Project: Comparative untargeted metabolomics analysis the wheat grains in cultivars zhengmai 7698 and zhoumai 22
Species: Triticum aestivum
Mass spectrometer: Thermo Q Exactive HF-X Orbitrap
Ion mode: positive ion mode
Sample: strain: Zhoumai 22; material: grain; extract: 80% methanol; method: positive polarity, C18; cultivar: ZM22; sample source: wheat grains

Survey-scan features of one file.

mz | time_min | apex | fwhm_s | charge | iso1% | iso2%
305.3628 | 9.85 | 5.4e6 | 5 | - | - | -
304.1674 | 9.86 | 2.7e7 | 4 | - | - | -
167.1431 | 9.86 | 1.7e7 | 7 | - | - | -
125.0962 | 9.86 | 1.5e7 | 10 | - | - | -
485.2637 | 9.86 | 1.2e7 | 8 | - | - | -
109.0651 | 9.86 | 1.1e7 | 10 | - | - | -
283.3737 | 9.86 | 7.1e6 | 3 | - | - | -
497.3241 | 9.86 | 6.9e6 | 4 | - | - | -
301.7544 | 9.87 | 2.3e7 | 8 | - | - | -
209.1901 | 9.87 | 2.2e7 | 9 | - | - | -
153.1274 | 9.87 | 2.1e7 | 8 | - | - | -
195.1746 | 9.87 | 1.9e7 | 8 | - | - | -
107.0858 | 9.87 | 1.6e7 | 7 | - | - | -
151.1482 | 9.87 | 1.2e7 | 7 | - | - | -
249.2489 | 9.87 | 1.2e7 | 6 | - | - | -
283.3702 | 9.87 | 9.8e6 | 5 | - | - | -
165.1640 | 9.87 | 8.8e6 | 11 | - | - | -
140.8875 | 9.87 | 6.3e6 | 8 | - | - | -
320.2351 | 9.87 | 2.0e7 | 14 | - | - | -
283.5485 | 9.87 | 1.7e7 | 2 | - | - | -
281.0181 | 9.87 | 1.6e7 | 4 | - | - | -
305.6814 | 9.87 | 1.5e7 | 4 | - | - | -
223.2058 | 9.87 | 1.5e7 | 9 | - | - | -
302.8494 | 9.87 | 1.3e7 | 2 | - | - | -
157.1417 | 9.87 | 8.6e6 | 4 | - | - | -
111.0807 | 9.88 | 1.9e7 | 10 | - | - | -
563.4839 | 9.88 | 1.4e7 | 6 | - | - | -
199.1889 | 9.88 | 1.4e7 | 9 | - | - | -
281.8142 | 9.88 | 6.7e6 | 2 | - | - | -
140.8848 | 9.89 | 6.8e6 | 8 | - | - | -
574.5355 | 9.89 | 1.9e7 | 8 | - | - | -
794.6116 | 9.89 | 1.5e7 | 21 | - | - | -
442.8916 | 9.89 | 1.1e7 | 8 | - | - | -
698.5119 | 9.89 | 8.4e6 | 6 | - | - | -
320.2261 | 9.89 | 7.8e6 | 10 | - | - | -
198.2219 | 9.90 | 1.4e7 | 8 | - | - | -
282.5248 | 9.90 | 1.2e7 | 5 | - | - | -
304.5353 | 9.90 | 1.1e7 | 3 | - | - | -
782.6109 | 9.90 | 6.8e6 | 8 | - | - | -
439.2221 | 9.91 | 2.6e7 | 6 | - | - | -
467.3133 | 9.91 | 1.9e7 | 5 | 1 | 40 | -
305.2373 | 9.91 | 1.5e7 | 6 | - | - | -
648.5063 | 9.91 | 1.4e7 | 10 | - | - | -
520.3400 | 9.91 | 1.4e7 | 11 | - | - | -
282.0301 | 9.91 | 1.3e7 | 4 | - | - | -
303.9822 | 9.91 | 1.3e7 | 3 | - | - | -
288.2872 | 9.91 | 1.0e7 | 10 | - | - | -
304.5859 | 9.91 | 9.8e6 | 5 | - | - | -
349.2113 | 9.91 | 8.7e6 | 3 | - | - | -
362.9262 | 9.91 | 8.0e6 | 16 | - | - | -
382.2798 | 9.91 | 6.7e6 | 8 | - | - | -
122.1047 | 9.91 | 6.5e6 | 3 | - | - | -
632.5274 | 9.91 | 5.1e6 | 6 | - | - | -
530.2548 | 9.91 | 1.0e7 | 7 | - | - | -
171.1573 | 9.91 | 8.6e6 | 10 | - | - | -
241.2719 | 9.91 | 8.4e6 | 7 | - | - | -
724.6650 | 9.91 | 6.6e6 | 6 | - | - | -
610.5765 | 9.91 | 5.8e6 | 5 | - | - | -
282.3335 | 9.92 | 2.8e7 | 5 | - | - | -
430.9137 | 9.92 | 8.8e6 | 6 | - | - | -
485.2870 | 9.92 | 7.0e6 | 5 | - | - | -
928.7758 | 9.93 | 8.2e6 | 4 | - | - | -
633.1505 | 9.93 | 7.5e6 | 5 | - | - | -
254.2475 | 9.93 | 3.9e6 | 3 | - | - | -
305.2851 | 9.93 | 1.7e7 | 3 | - | - | -
434.2193 | 9.93 | 1.5e7 | 6 | - | - | -
433.2327 | 9.93 | 1.4e7 | 7 | - | - | -
461.2035 | 9.93 | 1.4e7 | 5 | - | - | -
724.1635 | 9.93 | 1.1e7 | 7 | - | - | -
467.2769 | 9.93 | 9.4e6 | 7 | - | - | -
597.2378 | 9.93 | 7.4e6 | 4 | - | - | -
502.2061 | 9.93 | 5.3e6 | 3 | - | - | -
545.4028 | 9.93 | 4.7e6 | 6 | - | - | -
164.1516 | 9.93 | 4.5e6 | 6 | - | - | -
304.1577 | 9.94 | 1.4e7 | 3 | - | - | -
352.2521 | 9.94 | 1.3e7 | 7 | - | - | -
282.2140 | 9.94 | 1.3e7 | 4 | - | - | -
282.0319 | 9.94 | 8.2e6 | 4 | 2 | 42 | -
143.1259 | 9.94 | 4.3e6 | 2 | - | - | -
338.2365 | 9.94 | 4.2e6 | 3 | - | - | -
305.2205 | 9.95 | 1.2e7 | 4 | - | - | -
373.2518 | 9.95 | 1.0e7 | 5 | - | - | -
304.1760 | 9.95 | 9.3e6 | 1 | - | - | -
283.2535 | 9.95 | 8.5e6 | 5 | - | - | -
782.5261 | 9.95 | 4.6e6 | 3 | - | - | -
287.1958 | 9.95 | 4.3e6 | 2 | - | - | -
221.6352 | 9.96 | 1.5e7 | 5 | - | - | -
305.2905 | 9.96 | 8.4e6 | 3 | - | - | -
304.5955 | 9.96 | 8.0e6 | 6 | - | - | -
321.2386 | 9.96 | 5.1e6 | 8 | - | - | -
220.9347 | 9.96 | 4.7e6 | 3 | - | - | -
331.2609 | 9.96 | 1.2e7 | 6 | - | - | -
304.3337 | 9.96 | 1.2e7 | 5 | - | - | -
304.1936 | 9.96 | 1.0e7 | 3 | - | - | -
282.3437 | 9.96 | 1.0e7 | 2 | - | - | -
282.2190 | 9.96 | 9.6e6 | 3 | - | - | -
502.2901 | 9.96 | 6.8e6 | 8 | - | - | -
531.4864 | 9.96 | 5.4e6 | 8 | - | - | -
524.2729 | 9.96 | 4.6e6 | 5 | - | - | -
305.2474 | 9.97 | 1.9e7 | 7 | - | - | -
282.3697 | 9.97 | 1.6e7 | 4 | - | - | -
304.3619 | 9.98 | 1.7e7 | 4 | - | - | -
378.2976 | 9.98 | 5.9e6 | 5 | - | - | -
300.9609 | 9.98 | 5.4e6 | 5 | - | - | -
429.3183 | 9.98 | 3.9e6 | 4 | - | - | -
606.4828 | 9.98 | 2.0e7 | 6 | 1 | 36 | -
881.7387 | 9.98 | 8.7e6 | 4 | 1 | 75 | -
668.4546 | 9.98 | 4.8e6 | 5 | - | - | -
257.2671 | 9.98 | 4.8e6 | 9 | - | - | -
304.2052 | 9.99 | 9.1e6 | 4 | - | - | -
282.2293 | 9.99 | 7.7e6 | 4 | - | - | -
221.6320 | 9.99 | 7.4e6 | 4 | - | - | -
363.2872 | 9.99 | 6.9e6 | 5 | - | - | -
457.3499 | 10.00 | 6.7e6 | 13 | - | - | -
997.6438 | 10.00 | 6.3e6 | 6 | 1 | 69 | -
584.4891 | 10.00 | 5.9e6 | 6 | - | - | -
245.2267 | 10.00 | 5.7e6 | 7 | - | - | -
521.3439 | 10.00 | 5.5e6 | 7 | - | - | -
1299.8674 | 10.00 | 4.3e6 | 6 | - | - | -
337.2051 | 10.01 | 2.1e7 | 6 | - | - | -
349.2715 | 10.01 | 4.3e6 | 5 | - | - | -
335.2431 | 10.02 | 2.8e7 | 7 | 1 | 25 | -
116.9861 | 10.02 | 2.4e7 | 7 | - | - | -
621.4165 | 10.02 | 2.3e7 | 6 | 1 | 40 | -
263.2371 | 10.02 | 1.7e7 | 6 | 1 | 22 | -
693.3245 | 10.02 | 1.3e7 | 5 | 1 | 47 | -
304.2169 | 10.02 | 1.2e7 | 3 | - | - | -
281.2477 | 10.02 | 9.0e6 | 5 | - | - | -
282.2391 | 10.02 | 8.3e6 | 3 | - | - | -
923.6382 | 10.02 | 7.3e6 | 5 | 1 | 64 | -
303.2181 | 10.02 | 6.3e6 | 3 | - | - | -
575.4648 | 10.02 | 4.7e6 | 6 | - | - | -
302.1445 | 10.02 | 4.6e6 | 56 | - | - | -
605.4527 | 10.03 | 1.6e7 | 6 | 1 | 48 | -
1108.7880 | 10.03 | 6.1e6 | 5 | 1 | 56 | -
369.2976 | 10.03 | 5.9e6 | 8 | - | - | -
1231.8786 | 10.03 | 5.8e6 | 3 | - | - | -
487.2974 | 10.03 | 5.8e6 | 5 | - | - | -
1106.7742 | 10.03 | 5.5e6 | 8 | 1 | 68 | -
365.2002 | 10.03 | 5.1e6 | 7 | - | - | -
335.1668 | 10.03 | 4.9e6 | 6 | - | - | -
579.3870 | 10.03 | 4.3e6 | 8 | - | - | -
355.2139 | 10.03 | 4.0e6 | 5 | - | - | -
487.3596 | 10.03 | 3.9e6 | 87 | - | - | -
695.4210 | 10.04 | 2.9e7 | 7 | 1 | 43 | -
591.4958 | 10.04 | 2.7e7 | 9 | 1 | 35 | 8
929.6555 | 10.04 | 2.0e7 | 6 | 1 | 54 | 22
779.5623 | 10.04 | 1.4e7 | 15 | - | - | -
282.2938 | 10.04 | 1.3e7 | 3 | - | - | -
337.1670 | 10.04 | 8.9e6 | 7 | - | - | -
367.2697 | 10.04 | 8.7e6 | 6 | - | - | -
660.5536 | 10.04 | 8.2e6 | 3 | 1 | 53 | -
304.2121 | 10.04 | 7.8e6 | 3 | - | - | -
542.3221 | 10.04 | 7.7e6 | 27 | 1 | 36 | -
866.6693 | 10.04 | 7.5e6 | 15 | 1 | 61 | -
341.1853 | 10.04 | 6.5e6 | 7 | - | - | -
323.2557 | 10.04 | 4.5e6 | 5 | - | - | -
389.3024 | 10.04 | 4.0e6 | 5 | - | - | -
675.4872 | 10.05 | 1.4e7 | 4 | 1 | 41 | -
301.0754 | 10.05 | 6.2e6 | 63 | - | - | -
391.3186 | 10.05 | 5.1e6 | 5 | - | - | -
689.4037 | 10.05 | 4.7e6 | 7 | - | - | -
1110.8035 | 10.05 | 4.1e6 | 5 | - | - | -
413.3412 | 10.05 | 3.7e6 | 7 | - | - | -
357.3000 | 10.06 | 2.7e7 | 5 | 1 | 20 | -
679.4754 | 10.06 | 1.5e7 | 6 | 1 | 34 | -
681.5052 | 10.06 | 1.5e7 | 3 | 1 | 51 | -
435.3232 | 10.06 | 8.4e6 | 5 | - | - | -
278.2455 | 10.06 | 8.2e6 | 14 | - | - | -
703.4756 | 10.06 | 6.2e6 | 5 | 1 | 43 | -
465.3341 | 10.06 | 5.1e6 | 9 | - | - | -
227.1157 | 10.06 | 5.0e6 | 9 | - | - | -
374.3263 | 10.06 | 4.7e6 | 5 | - | - | -
395.2566 | 10.06 | 4.7e6 | 5 | - | - | -
509.2792 | 10.07 | 2.4e7 | 5 | 1 | 31 | -
387.1817 | 10.07 | 1.5e7 | 9 | 1 | 25 | -
687.4800 | 10.07 | 7.6e6 | 8 | 1 | 45 | -
485.3606 | 10.07 | 6.8e6 | 5 | 1 | 36 | -
629.5111 | 10.07 | 5.7e6 | 15 | - | - | -
267.1568 | 10.07 | 5.1e6 | 54 | - | - | -
325.2408 | 10.07 | 4.4e6 | 5 | - | - | -
689.4946 | 10.07 | 4.1e6 | 3 | - | - | -
378.2695 | 10.07 | 3.9e6 | 15 | - | - | -
704.4480 | 10.07 | 3.8e6 | 5 | - | - | -
778.5525 | 10.08 | 2.2e7 | 13 | - | - | -
301.1411 | 10.08 | 2.1e7 | 64 | - | - | -
409.2714 | 10.08 | 1.8e7 | 5 | 1 | 28 | -
429.2975 | 10.08 | 9.6e6 | 5 | 1 | 29 | -
447.2693 | 10.08 | 9.1e6 | 5 | 1 | 21 | -
441.2525 | 10.08 | 9.0e6 | 5 | 1 | 30 | -
455.1694 | 10.08 | 8.2e6 | 5 | 1 | 29 | -
325.2295 | 10.08 | 7.1e6 | 4 | - | - | -
763.4079 | 10.08 | 4.5e6 | 8 | - | - | -
411.7692 | 10.08 | 4.3e6 | 13 | - | - | -
495.3087 | 10.08 | 3.8e6 | 9 | - | - | -
523.1566 | 10.09 | 7.1e6 | 5 | - | - | -
647.5583 | 10.09 | 6.6e6 | 18 | - | - | -
533.3411 | 10.09 | 5.1e6 | 6 | - | - | -
399.3080 | 10.09 | 3.9e6 | 41 | - | - | -
410.7621 | 10.09 | 3.8e6 | 14 | - | - | -
